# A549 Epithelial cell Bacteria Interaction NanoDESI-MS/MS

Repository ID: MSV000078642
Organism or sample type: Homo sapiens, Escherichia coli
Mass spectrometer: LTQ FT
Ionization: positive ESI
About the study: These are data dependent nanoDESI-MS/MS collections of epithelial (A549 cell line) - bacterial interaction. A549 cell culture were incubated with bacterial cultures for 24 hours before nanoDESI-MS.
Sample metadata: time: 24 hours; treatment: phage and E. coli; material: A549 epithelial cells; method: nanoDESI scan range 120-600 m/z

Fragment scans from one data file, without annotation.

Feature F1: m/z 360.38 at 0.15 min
(198.83 182)
(242.80 401)
(243.76 130)
(244.74 352)
(268.30 187)
(277.44 99)
(291.91 124)
(300.92 106)
(302.04 103)
(302.76 999)
(341.27 225)
(342.13 204)
(344.39 148)
(354.17 424)

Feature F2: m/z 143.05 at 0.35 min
(82.68 576)
(83.92 39)
(85.92 54)
(87.91 30)
(96.93 91)
(99.92 32)
(100.85 53)
(101.74 670)
(113.95 29)
(114.93 28)
(119.78 284)
(123.97 36)
(124.78 999)
(125.96 49)

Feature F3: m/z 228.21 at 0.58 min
(96.91 29)
(168.87 59)
(175.05 332)
(183.05 41)
(186.82 62)
(192.97 736)
(209.04 61)
(210.04 657)
(210.97 999)

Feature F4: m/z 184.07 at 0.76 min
(59.81 121)
(70.91 22)
(85.84 999)
(124.78 177)
(142.76 37)

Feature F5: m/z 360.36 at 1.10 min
(234.84 313)
(242.80 421)
(243.84 380)
(244.85 864)
(268.21 409)
(291.91 584)
(292.76 447)
(300.84 560)
(301.84 614)
(302.71 999)
(341.19 290)
(342.01 394)
(342.82 739)
(354.24 221)

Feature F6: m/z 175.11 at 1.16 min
(59.77 411)
(111.84 22)
(113.89 31)
(115.84 330)
(129.90 220)
(132.95 21)
(156.90 999)
(157.90 639)

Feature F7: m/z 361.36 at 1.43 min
(228.75 229)
(242.78 999)
(244.77 981)
(268.04 480)
(269.17 186)
(292.87 198)
(300.90 234)
(302.83 948)
(304.26 214)
(318.97 303)
(342.73 204)
(343.26 474)
(344.19 482)
(356.30 284)

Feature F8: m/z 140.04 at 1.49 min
(80.69 999)
(82.70 578)
(92.91 51)
(94.91 67)
(95.89 30)
(96.91 63)
(98.82 84)
(99.83 157)
(110.87 79)
(111.90 51)
(117.88 46)
(120.85 234)
(121.90 57)
(122.92 38)

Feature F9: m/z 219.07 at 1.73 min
(82.69 128)
(120.98 46)
(135.00 71)
(149.01 67)
(158.85 999)
(160.90 175)
(163.05 55)
(176.86 100)
(177.83 202)
(194.86 61)
(195.80 77)
(200.88 223)
(201.99 60)
(203.01 59)

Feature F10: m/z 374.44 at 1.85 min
(164.86 79)
(256.75 660)
(258.80 547)
(262.09 32)
(313.14 142)
(314.97 171)
(316.00 31)
(316.93 789)
(338.78 75)
(355.24 999)
(356.17 657)
(357.16 689)
(370.24 450)

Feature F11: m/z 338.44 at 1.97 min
(148.94 36)
(169.98 35)
(184.01 41)
(198.03 48)
(212.06 56)
(226.08 61)
(240.10 60)
(254.12 58)
(268.12 51)
(282.15 44)
(303.20 505)
(304.21 61)
(321.15 999)
(322.16 103)

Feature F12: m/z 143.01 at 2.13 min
(82.71 118)
(85.95 21)
(96.94 32)
(101.76 999)
(119.79 575)
(124.80 320)
(125.95 25)
